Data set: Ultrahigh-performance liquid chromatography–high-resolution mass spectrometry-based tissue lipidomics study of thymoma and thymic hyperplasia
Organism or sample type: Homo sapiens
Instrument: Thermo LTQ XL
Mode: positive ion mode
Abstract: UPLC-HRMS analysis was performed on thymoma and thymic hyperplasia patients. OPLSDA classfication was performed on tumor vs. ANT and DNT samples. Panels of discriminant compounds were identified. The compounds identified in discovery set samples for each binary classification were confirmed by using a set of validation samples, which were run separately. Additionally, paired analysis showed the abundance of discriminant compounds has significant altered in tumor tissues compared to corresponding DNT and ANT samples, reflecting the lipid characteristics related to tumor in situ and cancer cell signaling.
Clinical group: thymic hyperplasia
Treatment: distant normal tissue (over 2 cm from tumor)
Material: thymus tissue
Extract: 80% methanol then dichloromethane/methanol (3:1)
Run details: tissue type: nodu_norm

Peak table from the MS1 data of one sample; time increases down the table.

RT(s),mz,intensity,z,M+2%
309,800.493,4.2e3,-,-
309,966.393,4.1e3,-,-
309,307.055,4.1e3,-,-
309,921.623,3.1e3,-,-
309,487.038,3.0e3,-,-
309,677.558,3.0e3,-,-
309,387.357,2.6e3,-,-
310,283.019,6.7e3,-,-
310,433.366,5.6e3,-,-
310,274.018,4.0e3,-,-
310,384.378,3.7e3,-,-
310,232.050,3.2e3,-,-
310,229.199,3.2e3,-,-
311,312.017,3.9e3,-,-
311,136.061,3.0e3,-,-
312,488.393,4.5e3,1,-
312,428.392,2.8e3,-,-
312,662.500,2.7e3,-,-
312,212.150,2.5e3,-,-
313,384.370,6.6e3,-,-
314,584.559,8.0e3,-,-
314,178.159,3.2e3,-,-
314,371.358,2.9e3,-,-
315,194.061,3.7e3,-,-
315,339.336,3.6e3,-,-
315,742.537,2.6e3,-,-
316,473.394,5.4e3,-,-
316,429.490,3.5e3,-,-
316,442.399,2.8e3,-,-
317,790.557,4.2e3,1,-
318,780.553,4.3e4,1,9
318,876.559,3.8e4,1,10
319,340.349,2.8e3,-,-
319,235.181,2.8e3,-,-
320,116.107,6.6e3,-,-
320,766.556,4.7e3,-,-
320,466.522,4.1e3,-,-
321,849.873,1.4e4,1,-
321,198.259,9.4e3,-,-
321,125.071,5.6e3,-,-
321,171.067,4.2e3,-,-
321,547.490,3.3e3,-,-
321,152.947,2.6e3,-,-
322,158.118,4.6e3,-,-
322,721.584,2.8e3,-,-
322,160.181,2.6e3,-,-
323,902.574,2.2e4,1,14
323,750.561,8.7e3,1,-
323,385.362,4.6e3,-,-
324,429.366,3.5e3,-,-
324,384.385,3.0e3,-,-
324,430.420,2.6e3,-,-
325,386.377,6.2e3,1,-
326,338.331,9.1e3,-,-
326,270.207,4.4e3,-,-
326,178.037,4.2e3,-,-
326,240.181,2.7e3,-,-
327,113.107,3.8e4,-,-
327,139.123,6.3e3,-,-
330,546.487,7.2e3,-,-
330,832.583,4.4e3,-,-
330,314.269,3.4e3,-,-
330,724.505,2.9e3,-,-
330,782.596,2.6e3,-,-
331,200.127,6.3e3,-,-
331,764.522,5.0e3,1,-
331,471.414,3.8e3,-,-
331,966.329,3.1e3,-,-
331,768.552,2.6e3,-,-
332,852.558,9.4e3,1,-
332,279.094,3.2e3,-,-
333,429.395,9.2e3,-,-
333,181.102,3.3e3,-,-
334,104.107,3.0e4,-,-
334,429.391,5.7e3,-,-
334,194.060,4.6e3,-,-
334,287.074,3.8e3,-,-
334,102.132,3.7e3,-,-
334,833.587,2.7e3,-,-
335,102.130,4.1e3,-,-
335,738.506,3.4e3,-,-
335,966.315,2.7e3,-,-
336,878.574,9.4e3,1,-
336,168.016,2.8e3,-,-
337,719.569,8.6e3,1,-
337,272.223,4.9e3,-,-
337,161.071,3.8e3,-,-
337,652.448,3.5e3,-,-
337,430.398,3.3e3,-,-
337,176.107,3.2e3,-,-
338,539.159,4.9e3,1,-
338,272.938,3.3e3,-,-
338,339.333,2.9e3,-,-
339,200.131,4.9e3,-,-
339,152.071,3.4e3,-,-
340,118.122,4.2e3,-,-
340,174.055,2.9e3,-,-
341,429.475,4.0e3,-,-
341,129.102,3.5e3,-,-
341,784.586,2.7e3,-,-
